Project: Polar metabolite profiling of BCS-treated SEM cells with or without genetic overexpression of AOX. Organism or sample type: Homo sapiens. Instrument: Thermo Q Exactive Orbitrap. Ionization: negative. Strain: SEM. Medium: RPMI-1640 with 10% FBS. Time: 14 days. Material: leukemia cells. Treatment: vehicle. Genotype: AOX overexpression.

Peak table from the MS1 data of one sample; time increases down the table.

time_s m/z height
619 175.085 6.7e4
619 756.082 6.5e4
619 88.040 6.1e4
619 125.061 6.1e4
621 246.975 1.2e5
621 423.022 6.4e5
621 755.080 2.2e5
621 164.028 2.0e5
621 102.028 9.4e4
621 417.052 6.9e4
621 381.006 5.8e4
622 415.037 1.7e5
622 422.026 1.6e5
622 421.024 1.5e5
622 247.031 1.3e5
622 241.144 8.2e4
622 377.035 6.1e4
624 437.019 1.7e5
624 115.076 7.8e5
624 228.996 3.4e5
624 459.000 9.2e4
624 310.988 8.1e4
624 102.020 7.1e4
624 122.033 6.8e4
624 365.009 6.8e4
625 143.108 8.6e5
625 578.960 9.0e4
625 136.994 6.7e4
627 231.027 6.1e4
629 123.999 8.0e5
629 166.054 1.9e5
630 201.004 3.0e5
630 197.977 2.2e5
630 172.958 1.5e5
630 138.986 7.8e4
632 112.988 5.9e5
632 175.033 1.9e5
632 351.057 1.8e5
632 197.995 1.7e5
632 175.031 1.7e5
632 175.017 1.7e5
632 294.083 1.6e5
632 366.068 1.5e5
632 159.103 8.5e4
632 174.963 7.8e4
632 278.998 6.6e4
632 163.113 6.6e4
632 154.947 6.3e4
632 125.002 5.7e4
632 337.041 5.6e4
633 365.036 5.2e5
633 103.004 2.1e5
633 172.025 1.9e5
633 381.981 1.4e5
633 225.149 8.5e4
633 198.063 7.1e4
633 175.088 6.4e4
635 175.018 1.2e5
635 86.025 9.3e4
635 229.012 6.4e4
636 261.109 1.3e5
636 382.550 7.1e4
636 197.007 6.3e4
636 227.129 5.5e4
638 333.059 5.2e5
638 259.022 1.9e5
638 323.062 1.3e5
638 219.968 1.0e5
638 177.004 9.8e4
638 463.072 6.7e4
638 116.080 6.0e4
639 367.105 1.3e5
639 201.038 3.1e5
639 125.024 1.6e5
639 174.013 1.4e5
639 397.080 1.2e5
639 141.019 1.2e5
639 179.063 1.2e5
639 319.011 1.1e5
639 133.018 1.1e5
639 225.061 1.0e5
639 360.026 6.3e4
639 126.020 6.2e4
639 334.062 5.6e4
639 173.045 5.5e4
639 361.007 5.5e4
640 395.064 2.4e5
640 379.068 1.4e5
641 161.045 8.5e5
641 320.067 3.5e5
641 236.988 3.0e5
641 359.119 2.8e5
641 133.010 1.8e5
641 299.015 1.8e5
641 365.053 1.5e5
641 363.074 1.4e5
641 277.033 1.3e5
641 133.055 1.2e5
641 348.025 1.1e5
641 174.017 1.0e5
